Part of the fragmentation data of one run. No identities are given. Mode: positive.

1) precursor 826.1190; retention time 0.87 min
<188.071, 23> <203.140, 5> <205.097, 11> <622.029, 100> <623.031, 14>

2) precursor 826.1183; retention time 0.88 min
<188.070, 24> <205.097, 12> <622.028, 100> <623.031, 14>

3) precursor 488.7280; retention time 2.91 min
<120.080, 100> <121.085, 10> <175.118, 11> <177.104, 14> <187.108, 9> <197.129, 10> <201.121, 8> <205.099, 8> <215.139, 17> <243.133, 14>
<247.130, 8> <255.144, 28> <272.170, 10> <276.133, 17> <288.084, 12> <343.210, 39> <359.121, 11> <458.237, 20>

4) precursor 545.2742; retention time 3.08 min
<86.097, 26> <183.112, 4> <201.123, 50> <203.065, 5> <203.139, 9> <229.117, 38> <231.060, 9> <245.077, 6> <272.160, 7> <298.139, 4>
<316.148, 5> <326.135, 4> <344.145, 100> <345.150, 13> <411.224, 4> <429.233, 10> <457.230, 6>

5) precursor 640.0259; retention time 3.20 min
<70.066, 14> <129.102, 31> <141.102, 54> <169.097, 100> <170.101, 15> <187.108, 34> <226.155, 17> <240.133, 33> <266.150, 25> <297.192, 26>
<309.191, 13> <337.187, 76> <355.197, 22> <408.222, 26> <419.247, 22> <505.275, 18> <541.299, 16> <576.313, 25>

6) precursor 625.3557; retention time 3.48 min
<477.990, 5> <540.006, 12> <558.016, 4> <622.029, 100> <623.032, 27>

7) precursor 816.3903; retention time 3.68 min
<120.083, 11> <213.088, 9> <217.134, 30> <245.128, 25> <310.140, 13> <312.157, 11> <381.214, 8> <409.209, 12> <457.209, 14> <480.248, 11>
<528.284, 10> <556.275, 20> <572.271, 12> <627.311, 18> <628.313, 10> <669.321, 40> <670.323, 17> <816.389, 100>

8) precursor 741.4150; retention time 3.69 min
<169.134, 27> <195.077, 21> <197.129, 46> <212.103, 77> <296.199, 25> <300.156, 46> <310.216, 22> <324.121, 28> <326.170, 28> <341.147, 84>
<397.207, 49> <409.282, 40> <440.214, 100> <441.221, 23> <539.285, 77> <540.287, 24> <652.368, 22> <741.418, 25>

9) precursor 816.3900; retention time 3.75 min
<120.080, 8> <213.084, 6> <217.133, 29> <245.128, 25> <310.142, 10> <312.157, 9> <409.211, 12> <457.211, 9> <480.243, 5> <528.280, 9>
<556.276, 21> <557.281, 8> <572.273, 17> <627.315, 13> <669.321, 34> <670.321, 12> <684.341, 8> <816.389, 100>

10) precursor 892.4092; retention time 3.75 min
<212.065, 23> <229.093, 100> <233.095, 32> <261.091, 92> <328.162, 91> <329.161, 23> <344.146, 94> <374.177, 29> <489.203, 29> <586.218, 23>
<604.228, 95> <628.342, 47> <629.339, 24> <675.267, 26> <689.316, 26> <717.315, 46> <788.349, 50> <892.404, 29>

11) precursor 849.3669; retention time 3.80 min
<201.123, 10> <216.098, 29> <229.118, 12> <244.093, 100> <245.086, 13> <263.144, 12> <343.162, 62> <344.150, 27> <358.162, 10> <472.205, 22>
<473.199, 10> <507.209, 10> <587.232, 38> <588.232, 12> <672.318, 11> <700.318, 24> <701.320, 10> <849.367, 22>

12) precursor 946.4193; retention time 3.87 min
<227.105, 8> <342.129, 48> <343.137, 10> <413.205, 8> <441.199, 28> <457.159, 17> <470.188, 11> <554.279, 10> <567.205, 11> <585.213, 19>
<666.275, 11> <684.283, 100> <685.288, 32> <686.286, 9> <703.335, 17> <797.367, 49> <798.375, 23> <946.419, 47>

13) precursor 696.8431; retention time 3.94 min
<129.104, 8> <136.076, 14> <147.116, 6> <169.136, 6> <191.121, 18> <213.089, 11> <219.109, 9> <284.159, 6> <310.177, 21> <312.153, 9>
<413.177, 6> <425.204, 6> <539.269, 14> <539.781, 6> <587.792, 100> <588.292, 73> <588.792, 25> <695.333, 6>

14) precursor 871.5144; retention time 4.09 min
<169.133, 12> <197.129, 20> <201.124, 14> <215.138, 8> <280.166, 11> <298.177, 32> <310.212, 13> <348.176, 13> <379.233, 15> <397.245, 15>
<411.262, 6> <544.295, 100> <545.300, 25> <593.367, 6> <607.383, 6> <657.380, 10> <706.447, 8> <871.514, 25>

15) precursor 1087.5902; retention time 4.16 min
<197.127, 4> <217.082, 5> <298.177, 6> <330.164, 5> <397.247, 5> <413.200, 29> <414.208, 5> <431.214, 24> <432.216, 6> <526.287, 23>
<527.287, 11> <544.298, 100> <545.301, 40> <546.305, 6> <922.525, 5> <1087.593, 18>

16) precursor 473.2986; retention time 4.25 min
<86.098, 28> <109.103, 31> <129.101, 39> <169.134, 43> <170.092, 84> <197.138, 29> <201.125, 37> <241.130, 100> <420.199, 28> <433.284, 27>

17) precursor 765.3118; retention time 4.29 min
<187.147, 10> <215.140, 12> <229.066, 46> <257.058, 22> <279.172, 7> <386.101, 47> <387.103, 9> <441.142, 7> <442.131, 9> <443.125, 12>
<459.156, 20> <469.139, 100> <470.143, 27> <487.149, 74> <488.157, 18> <582.224, 41> <583.233, 10> <600.234, 13>

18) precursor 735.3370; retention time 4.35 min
<187.144, 14> <199.089, 50> <215.139, 25> <227.086, 32> <328.143, 17> <356.127, 56> <413.148, 15> <429.177, 12> <439.165, 68> <440.169, 19>
<457.176, 100> <458.177, 22> <542.262, 17> <552.247, 35> <553.251, 13> <570.260, 31> <571.263, 16> <735.338, 80>

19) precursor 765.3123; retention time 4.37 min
<102.054, 9> <187.145, 19> <211.054, 10> <215.136, 10> <229.065, 30> <257.059, 21> <386.104, 47> <387.109, 12> <442.136, 10> <443.127, 15>
<459.152, 11> <469.139, 100> <470.143, 22> <487.150, 64> <488.156, 13> <582.224, 28> <583.225, 13> <600.239, 14>

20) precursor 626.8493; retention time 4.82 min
<334.177, 16> <477.990, 7> <478.991, 5> <541.002, 5> <542.009, 10> <559.021, 7> <560.023, 5> <623.032, 54> <624.033, 100> <625.034, 13>

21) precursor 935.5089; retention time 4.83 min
<213.160, 11> <217.082, 20> <279.171, 18> <316.150, 100> <317.151, 17> <342.203, 14> <401.240, 14> <429.235, 100> <430.236, 17> <500.310, 14>
<528.304, 45> <529.306, 17> <558.279, 17> <657.344, 48> <658.349, 19> <804.418, 21> <805.422, 13> <935.516, 31>

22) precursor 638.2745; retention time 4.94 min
<130.049, 15> <162.022, 13> <177.033, 100> <178.035, 7> <179.048, 49> <231.043, 10> <233.059, 15> <283.169, 13> <285.184, 32> <288.065, 11>
<306.076, 19> <308.092, 42> <309.094, 7> <317.157, 14> <592.270, 19> <593.267, 8> <636.263, 7> <638.269, 9>

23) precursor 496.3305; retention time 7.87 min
<496.331, 100>

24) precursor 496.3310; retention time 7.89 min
<496.330, 100>

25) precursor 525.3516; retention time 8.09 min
<184.073, 6> <374.257, 5> <525.350, 100>

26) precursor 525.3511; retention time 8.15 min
<525.350, 100>

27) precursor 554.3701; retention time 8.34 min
<299.195, 100> <300.200, 17> <554.372, 53>

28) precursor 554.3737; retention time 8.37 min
<283.266, 1> <299.196, 7> <300.203, 1> <340.323, 3> <554.372, 100>

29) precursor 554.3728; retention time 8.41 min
<554.373, 100>

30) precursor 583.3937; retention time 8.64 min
<558.012, 1> <583.393, 100>

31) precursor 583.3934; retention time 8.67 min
<313.219, 4> <558.010, 3> <583.393, 100>

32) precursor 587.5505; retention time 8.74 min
<584.393, 5> <587.549, 100>

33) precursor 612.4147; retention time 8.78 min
<609.360, 2> <612.414, 100>

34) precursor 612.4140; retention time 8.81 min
<351.231, 1> <612.414, 100>

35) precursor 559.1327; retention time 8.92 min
<559.133, 100> <559.425, 3>

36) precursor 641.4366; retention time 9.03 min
<311.295, 1> <641.435, 100>

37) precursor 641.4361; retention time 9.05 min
<641.436, 100>

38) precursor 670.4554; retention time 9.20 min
<670.458, 100>

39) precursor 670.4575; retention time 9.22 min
<670.253, 1> <670.457, 100>

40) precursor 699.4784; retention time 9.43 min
<699.480, 100>

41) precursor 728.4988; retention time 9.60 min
<184.073, 5> <728.499, 100>

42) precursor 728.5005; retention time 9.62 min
<184.076, 2> <226.952, 2> <252.885, 1> <728.500, 100>

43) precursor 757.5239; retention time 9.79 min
<86.096, 4> <184.074, 99> <226.951, 8> <757.523, 100>

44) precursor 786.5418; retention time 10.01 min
<184.074, 59> <185.076, 3> <605.554, 8> <783.190, 3> <786.542, 100>

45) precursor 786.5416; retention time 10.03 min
<184.073, 35> <603.535, 2> <605.550, 3> <606.555, 2> <783.187, 2> <786.542, 100>

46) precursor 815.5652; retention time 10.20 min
<86.096, 4> <184.075, 58> <185.076, 4> <207.998, 5> <815.561, 100>

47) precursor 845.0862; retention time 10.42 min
<146.982, 5> <158.965, 5> <200.952, 5> <216.925, 10> <706.442, 5> <843.575, 7> <845.084, 100>

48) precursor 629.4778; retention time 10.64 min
<90.979, 5> <158.964, 12> <184.889, 7> <200.952, 7> <226.953, 16> <291.192, 6> <629.479, 100>

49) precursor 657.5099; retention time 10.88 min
<158.965, 2> <184.891, 2> <216.924, 5> <226.951, 5> <295.901, 2> <321.241, 3> <323.262, 2> <352.790, 2> <377.269, 2> <655.445, 3>
<655.497, 11> <657.510, 100>

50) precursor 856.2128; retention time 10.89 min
<158.967, 3> <190.902, 3> <216.925, 5> <226.953, 4> <252.878, 4> <352.898, 3> <357.068, 2> <559.436, 5> <856.211, 100>

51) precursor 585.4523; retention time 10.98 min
<226.952, 5> <558.020, 5> <585.451, 100>

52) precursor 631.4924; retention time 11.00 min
<293.209, 6> <319.228, 4> <628.768, 4> <629.107, 3> <629.381, 2> <629.439, 3> <629.518, 2> <629.552, 3> <631.495, 100>

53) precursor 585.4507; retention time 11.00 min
<558.017, 3> <582.395, 3> <585.450, 100>

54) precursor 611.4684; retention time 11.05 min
<200.952, 14> <216.920, 5> <226.953, 8> <283.265, 7> <336.929, 5> <609.414, 6> <611.466, 100>

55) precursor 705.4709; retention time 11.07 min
<90.978, 4> <200.953, 5> <226.952, 8> <637.483, 100> <638.486, 48> <639.487, 12>

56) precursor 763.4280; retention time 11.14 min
<158.961, 6> <184.071, 5> <200.955, 6> <216.925, 10> <226.954, 19> <637.486, 100> <638.486, 39> <639.489, 8>

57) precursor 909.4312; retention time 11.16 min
<90.978, 9> <158.964, 35> <226.952, 100> <227.954, 7> <294.941, 6> <637.484, 20> <638.483, 5>

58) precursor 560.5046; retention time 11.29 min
<158.961, 2> <560.505, 100>

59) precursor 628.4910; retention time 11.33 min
<560.503, 100> <561.506, 36> <562.511, 10>

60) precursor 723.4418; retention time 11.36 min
<158.965, 6> <226.952, 5> <587.468, 100> <588.467, 50> <589.469, 10> <663.497, 10> <664.504, 10>

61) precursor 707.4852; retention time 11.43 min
<639.497, 100> <640.500, 49> <641.505, 10>

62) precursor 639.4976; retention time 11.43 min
<283.265, 2> <639.498, 100>

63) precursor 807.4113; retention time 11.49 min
<173.989, 4> <639.498, 100> <640.498, 52> <641.507, 16>

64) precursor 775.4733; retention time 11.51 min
<639.498, 100> <640.502, 50> <641.504, 11>

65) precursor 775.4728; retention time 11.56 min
<639.496, 100> <640.503, 37> <641.504, 11>

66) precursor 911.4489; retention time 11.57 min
<90.976, 6> <158.964, 49> <226.953, 100> <227.957, 6> <294.939, 7> <639.495, 12> <640.499, 6> <909.638, 5>

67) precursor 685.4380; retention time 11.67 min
<685.438, 100>

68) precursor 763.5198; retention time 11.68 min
<90.976, 7> <101.071, 100> <158.968, 7> <216.927, 6> <226.952, 20> <317.886, 5> <627.502, 12> <628.496, 14> <639.496, 8> <691.533, 6>
<692.536, 39> <693.537, 18>

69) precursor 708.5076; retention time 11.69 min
<200.952, 12> <439.208, 4> <495.269, 30> <496.270, 7> <551.331, 41> <552.337, 12> <607.393, 32> <608.398, 17> <609.401, 6> <639.497, 100>
<640.504, 37> <641.502, 10> <663.455, 34> <664.458, 11>

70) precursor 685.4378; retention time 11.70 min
<685.438, 100>

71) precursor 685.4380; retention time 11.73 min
<685.438, 100>

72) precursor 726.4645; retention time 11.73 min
<685.438, 100> <686.442, 49> <687.443, 10>

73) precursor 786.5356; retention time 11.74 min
<123.092, 11> <124.088, 100> <125.086, 26> <226.951, 8> <495.277, 4> <551.345, 4> <607.389, 5> <665.538, 4> <783.178, 4>

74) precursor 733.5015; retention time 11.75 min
<90.977, 5> <158.963, 15> <226.952, 20> <665.515, 100> <666.516, 39> <667.521, 13>

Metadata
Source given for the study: food metagenome
MS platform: maXis
Material: food and beverage
Extract: ethanol
Method: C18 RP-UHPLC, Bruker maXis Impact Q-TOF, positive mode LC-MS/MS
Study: Global Foodomics dataset 3500
